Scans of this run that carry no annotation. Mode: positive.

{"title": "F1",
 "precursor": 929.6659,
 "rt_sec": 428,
 "msms": [[175.1346, 370], [186.1253, 393], [233.1727, 401], [447.2968, 390], [563.3730, 393], [621.4225, 669], [679.4633, 413], [737.5035, 511], [795.5370, 374], [929.6637, 999]]}

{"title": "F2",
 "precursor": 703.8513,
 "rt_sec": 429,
 "msms": [[87.0398, 195], [108.0830, 338], [115.0739, 182], [117.0889, 542], [137.1064, 415], [175.1331, 483], [233.1722, 357], [291.2170, 262], [365.1357, 999], [366.1365, 157]]}

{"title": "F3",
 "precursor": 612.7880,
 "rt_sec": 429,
 "msms": [[108.0831, 559], [115.0733, 355], [117.0873, 999], [137.1065, 575], [166.1270, 390], [175.1319, 469], [186.1249, 390], [215.1474, 343], [233.1734, 340], [283.2653, 487]]}

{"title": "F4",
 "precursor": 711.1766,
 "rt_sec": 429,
 "msms": [[108.0822, 951], [117.0885, 910], [137.1049, 502], [166.1271, 524], [175.1323, 761], [186.1224, 445], [233.1751, 475], [365.1353, 999], [366.1374, 888], [707.5770, 811]]}

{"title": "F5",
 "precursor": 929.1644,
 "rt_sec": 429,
 "msms": [[186.1264, 334], [215.1476, 165], [389.2498, 194], [447.2928, 183], [505.3352, 222], [621.4225, 231], [622.4280, 171], [737.4922, 185], [853.5948, 177], [929.1652, 999]]}

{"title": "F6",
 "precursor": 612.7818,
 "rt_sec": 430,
 "msms": [[108.0821, 999], [117.0875, 536], [137.1050, 585], [166.1261, 594], [175.1312, 362], [186.1240, 247], [215.1496, 450], [233.1722, 283], [283.2608, 467], [505.3387, 339]]}

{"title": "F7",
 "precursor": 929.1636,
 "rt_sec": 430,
 "msms": [[101.0921, 131], [175.1272, 162], [186.1249, 165], [563.3733, 230], [679.4591, 143], [737.5068, 194], [853.5768, 132], [854.5869, 143], [926.6946, 141], [929.1637, 999]]}

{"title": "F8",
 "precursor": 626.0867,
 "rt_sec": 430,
 "msms": [[541.0100, 38], [622.0295, 182], [623.0312, 999], [623.5310, 41], [624.0336, 185]]}

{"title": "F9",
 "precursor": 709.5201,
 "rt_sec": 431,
 "msms": [[108.0827, 180], [117.0875, 292], [137.1047, 210], [166.1281, 116], [175.1317, 156], [233.1732, 151], [365.1381, 999], [366.1402, 267], [447.2912, 144], [707.5839, 301]]}

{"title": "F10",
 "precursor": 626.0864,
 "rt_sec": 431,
 "msms": [[541.0060, 40], [622.0280, 177], [623.0319, 999], [624.0326, 217]]}

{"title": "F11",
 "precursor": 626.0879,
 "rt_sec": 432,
 "msms": [[541.0084, 47], [622.0291, 204], [623.0311, 999], [624.0347, 194]]}

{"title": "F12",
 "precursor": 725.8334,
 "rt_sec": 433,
 "msms": [[99.0794, 150], [137.1024, 122], [175.1318, 367], [233.1741, 227], [247.8265, 143], [261.1361, 150], [305.8719, 123], [447.2963, 127], [663.4537, 261], [725.8301, 999]]}

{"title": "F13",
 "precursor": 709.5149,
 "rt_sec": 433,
 "msms": [[108.0830, 279], [115.0735, 179], [117.0876, 213], [137.1061, 300], [166.1274, 185], [175.1310, 196], [186.1263, 186], [233.1737, 175], [365.1362, 999], [366.1376, 240]]}

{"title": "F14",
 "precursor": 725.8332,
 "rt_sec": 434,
 "msms": [[101.0951, 184], [117.0880, 349], [137.1069, 119], [175.1291, 264], [215.1476, 110], [233.1865, 160], [383.2698, 113], [663.4521, 124], [724.1838, 158], [725.8287, 999]]}

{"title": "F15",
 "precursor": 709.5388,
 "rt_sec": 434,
 "msms": [[108.0829, 157], [117.0883, 224], [166.1250, 206], [175.1298, 219], [195.1487, 131], [233.1734, 176], [365.1381, 999], [366.1410, 260], [563.3800, 120], [707.5791, 134]]}

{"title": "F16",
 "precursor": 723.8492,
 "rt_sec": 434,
 "msms": [[99.0778, 666], [101.0937, 423], [117.0887, 576], [157.1194, 384], [233.1748, 626], [261.1387, 463], [262.1935, 406], [607.3976, 666], [663.4504, 999], [664.4485, 463]]}

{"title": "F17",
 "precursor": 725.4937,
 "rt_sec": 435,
 "msms": [[99.0765, 157], [108.0861, 154], [117.0892, 262], [166.1257, 200], [175.1310, 568], [233.1747, 263], [291.2157, 165], [663.4579, 173], [723.8422, 153], [725.4902, 999]]}

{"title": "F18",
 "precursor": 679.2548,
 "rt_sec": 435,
 "msms": [[337.1051, 436], [338.1107, 76], [365.1358, 999], [366.1418, 261]]}

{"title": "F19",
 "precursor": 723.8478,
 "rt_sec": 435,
 "msms": [[101.0932, 270], [117.0882, 999], [166.1216, 300], [175.1339, 505], [186.1229, 254], [213.1172, 285], [551.3333, 350], [607.3939, 494], [663.4541, 653], [664.4526, 281]]}

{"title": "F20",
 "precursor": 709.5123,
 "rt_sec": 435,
 "msms": [[108.0833, 211], [117.0895, 266], [137.1048, 225], [166.1280, 210], [175.1288, 317], [233.1765, 181], [365.1358, 999], [366.1371, 227], [447.2975, 142], [707.5793, 169]]}

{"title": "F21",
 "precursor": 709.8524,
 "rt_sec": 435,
 "msms": [[108.0832, 281], [115.0724, 250], [117.0884, 478], [137.1061, 169], [166.1280, 181], [175.1305, 467], [195.1471, 180], [365.1350, 999], [366.1384, 284], [707.5842, 172]]}

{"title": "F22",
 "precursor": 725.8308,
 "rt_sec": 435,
 "msms": [[99.0760, 126], [108.0812, 144], [117.0885, 263], [175.1315, 532], [233.1765, 351], [357.2040, 168], [386.2271, 117], [663.4561, 170], [664.4470, 138], [725.8312, 999]]}

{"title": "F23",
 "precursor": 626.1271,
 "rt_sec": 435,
 "msms": [[622.0281, 121], [623.0320, 999], [624.0336, 163]]}

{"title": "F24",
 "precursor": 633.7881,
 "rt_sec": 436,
 "msms": [[108.0842, 508], [117.0912, 637], [137.1264, 330], [157.1226, 419], [175.1331, 419], [195.1544, 370], [215.1500, 580], [233.1718, 403], [283.2638, 999], [563.3752, 338]]}

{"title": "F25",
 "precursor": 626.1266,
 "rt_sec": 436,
 "msms": [[175.1311, 38], [540.0057, 31], [541.0086, 35], [622.0275, 167], [623.0308, 999], [624.0348, 202]]}

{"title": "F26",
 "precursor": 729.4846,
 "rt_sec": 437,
 "msms": [[108.0828, 84], [157.1214, 127], [563.3665, 84], [680.4584, 66], [725.4942, 257], [725.8314, 859], [726.1654, 999], [726.5006, 382], [726.8339, 249], [727.1669, 70]]}

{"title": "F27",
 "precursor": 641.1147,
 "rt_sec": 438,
 "msms": [[133.0853, 194], [309.2784, 302], [337.0806, 191], [337.1103, 211], [363.9077, 261], [438.2886, 322], [467.3047, 238], [637.5363, 999], [638.5436, 369], [639.5165, 245]]}

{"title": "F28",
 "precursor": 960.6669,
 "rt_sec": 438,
 "msms": [[175.1333, 81], [447.3022, 60], [621.4179, 53], [679.4622, 56], [737.5013, 71], [957.1783, 47], [957.6899, 82], [958.1897, 48], [958.6794, 103], [960.6627, 999]]}

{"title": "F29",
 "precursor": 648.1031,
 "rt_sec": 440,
 "msms": [[108.0832, 54], [117.0875, 86], [137.1019, 49], [157.1185, 66], [175.1332, 137], [193.7830, 46], [233.1756, 64], [337.1060, 999], [338.1059, 255], [648.1101, 268]]}

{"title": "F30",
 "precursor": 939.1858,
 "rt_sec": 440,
 "msms": [[99.0762, 182], [108.0836, 182], [115.0750, 313], [117.0884, 999], [175.1292, 496], [195.1515, 324], [204.1546, 270], [233.1719, 619], [291.2152, 699], [465.3527, 213]]}

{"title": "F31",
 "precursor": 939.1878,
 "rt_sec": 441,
 "msms": [[87.0398, 309], [101.0943, 461], [108.0820, 292], [117.0885, 999], [166.1275, 215], [175.1339, 577], [233.1745, 917], [262.1932, 220], [291.2193, 611], [349.2623, 418]]}

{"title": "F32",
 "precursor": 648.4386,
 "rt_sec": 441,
 "msms": [[108.0833, 39], [137.1037, 32], [157.1180, 45], [175.1309, 37], [233.1761, 31], [337.1041, 999], [338.1096, 177], [563.3719, 33], [648.4400, 125]]}

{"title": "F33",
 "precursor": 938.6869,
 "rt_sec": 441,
 "msms": [[115.0726, 417], [117.0886, 716], [137.1029, 268], [159.1379, 324], [175.1311, 822], [204.1522, 403], [233.1763, 999], [262.1983, 500], [291.2189, 536], [320.2413, 320]]}

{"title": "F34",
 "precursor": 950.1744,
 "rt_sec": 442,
 "msms": [[117.0869, 602], [244.1694, 627], [273.1859, 999], [302.2108, 858], [331.2306, 808], [505.3362, 873], [621.4174, 855], [679.4669, 664], [737.4946, 987], [795.5381, 618]]}

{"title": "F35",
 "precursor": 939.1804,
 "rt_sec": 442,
 "msms": [[99.0788, 373], [115.0729, 628], [117.0882, 999], [137.1036, 290], [175.1327, 907], [233.1723, 868], [262.1982, 612], [291.2190, 441], [320.2380, 313], [349.2585, 396]]}

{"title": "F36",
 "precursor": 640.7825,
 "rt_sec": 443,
 "msms": [[81.0262, 468], [117.0894, 379], [186.1269, 426], [247.8292, 999], [267.1756, 687], [337.1043, 372], [389.2542, 379], [409.2635, 379], [438.2903, 442], [637.5445, 569]]}

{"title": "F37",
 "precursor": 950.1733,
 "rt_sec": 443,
 "msms": [[117.0895, 660], [244.1651, 784], [273.1905, 713], [505.3452, 905], [563.3799, 734], [621.4161, 999], [679.4619, 976], [737.5059, 745], [795.5471, 819], [853.5837, 690]]}

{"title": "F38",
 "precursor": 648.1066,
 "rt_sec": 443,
 "msms": [[108.0835, 49], [117.0893, 102], [161.0806, 34], [175.1251, 41], [251.8188, 33], [337.0467, 33], [337.1060, 999], [338.1092, 195], [380.2445, 36], [648.1078, 396]]}

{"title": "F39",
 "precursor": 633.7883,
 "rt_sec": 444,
 "msms": [[108.0834, 999], [115.0714, 353], [117.0873, 932], [137.1060, 456], [166.1256, 942], [175.1314, 358], [186.1231, 463], [195.8022, 368], [215.1495, 544], [233.1752, 631]]}

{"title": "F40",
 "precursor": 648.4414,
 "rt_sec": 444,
 "msms": [[117.0870, 65], [175.1308, 51], [213.1237, 34], [233.1750, 36], [247.8267, 44], [291.2163, 42], [337.1052, 999], [338.1083, 210], [380.2477, 40], [648.4402, 424]]}

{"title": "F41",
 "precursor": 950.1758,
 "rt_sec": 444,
 "msms": [[175.1334, 999], [273.1928, 950], [331.2272, 703], [447.2937, 725], [505.3337, 881], [563.3826, 661], [621.4254, 948], [679.4622, 938], [737.5023, 735], [795.5351, 735]]}

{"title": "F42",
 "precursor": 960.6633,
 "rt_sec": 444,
 "msms": [[313.1992, 16], [505.3331, 20], [563.3765, 25], [737.5011, 32], [795.5336, 26], [796.5453, 18], [912.6240, 19], [958.1623, 57], [958.6821, 66], [960.6641, 999]]}

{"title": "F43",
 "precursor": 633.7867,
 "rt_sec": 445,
 "msms": [[108.0826, 770], [117.0876, 999], [137.1048, 959], [166.1264, 779], [175.1310, 888], [195.1515, 460], [195.8039, 433], [215.1501, 475], [389.2523, 433], [447.2971, 708]]}

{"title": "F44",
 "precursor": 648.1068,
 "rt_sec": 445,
 "msms": [[108.0826, 52], [117.0902, 66], [137.1043, 56], [166.1288, 32], [175.1293, 56], [291.2176, 32], [337.1038, 999], [338.1075, 138], [648.1072, 639]]}

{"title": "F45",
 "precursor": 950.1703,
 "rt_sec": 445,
 "msms": [[117.0869, 827], [175.1317, 684], [215.1459, 802], [244.1650, 819], [273.1883, 848], [302.2086, 999], [447.2993, 762], [621.4135, 692], [737.4999, 864], [853.5795, 821]]}

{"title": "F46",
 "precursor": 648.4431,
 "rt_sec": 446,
 "msms": [[117.0861, 32], [175.1311, 59], [247.8288, 31], [337.1049, 999], [338.1111, 101], [648.4400, 549]]}

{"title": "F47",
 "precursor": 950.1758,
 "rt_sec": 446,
 "msms": [[117.0896, 957], [175.1308, 663], [244.1653, 920], [273.1885, 999], [331.2272, 772], [505.3331, 663], [563.3766, 816], [621.4222, 883], [679.4620, 885], [737.4986, 591]]}

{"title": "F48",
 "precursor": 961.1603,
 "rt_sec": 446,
 "msms": [[115.0731, 13], [233.1745, 13], [389.2635, 13], [853.5893, 20], [957.6468, 15], [958.1793, 70], [958.6846, 75], [959.1981, 41], [959.6505, 14], [961.1660, 999]]}

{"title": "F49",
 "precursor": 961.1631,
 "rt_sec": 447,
 "msms": [[244.1684, 15], [271.1503, 23], [337.1103, 22], [505.3226, 25], [563.3748, 16], [621.4214, 20], [738.4918, 17], [958.6927, 43], [959.1823, 30], [961.1647, 999]]}

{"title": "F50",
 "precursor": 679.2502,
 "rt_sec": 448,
 "msms": [[337.1066, 630], [338.1079, 138], [365.1374, 999], [366.1426, 312], [367.1412, 61]]}

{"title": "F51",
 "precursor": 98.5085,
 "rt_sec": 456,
 "msms": [[82.9938, 63], [87.0002, 999], [87.9977, 70], [89.9342, 43], [90.9422, 194], [96.0059, 371], [97.0075, 95]]}

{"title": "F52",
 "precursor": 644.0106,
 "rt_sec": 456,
 "msms": [[192.0990, 74], [205.0166, 76], [250.9397, 81], [386.2919, 92], [535.6984, 92], [549.6761, 74], [555.0280, 118], [565.0684, 95], [602.2952, 97], [644.0188, 999]]}

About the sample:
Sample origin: Homo sapiens
Mass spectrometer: maXis
Sample: clinical group: healthy; material: skin
Data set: DrugMetabolism
Accession: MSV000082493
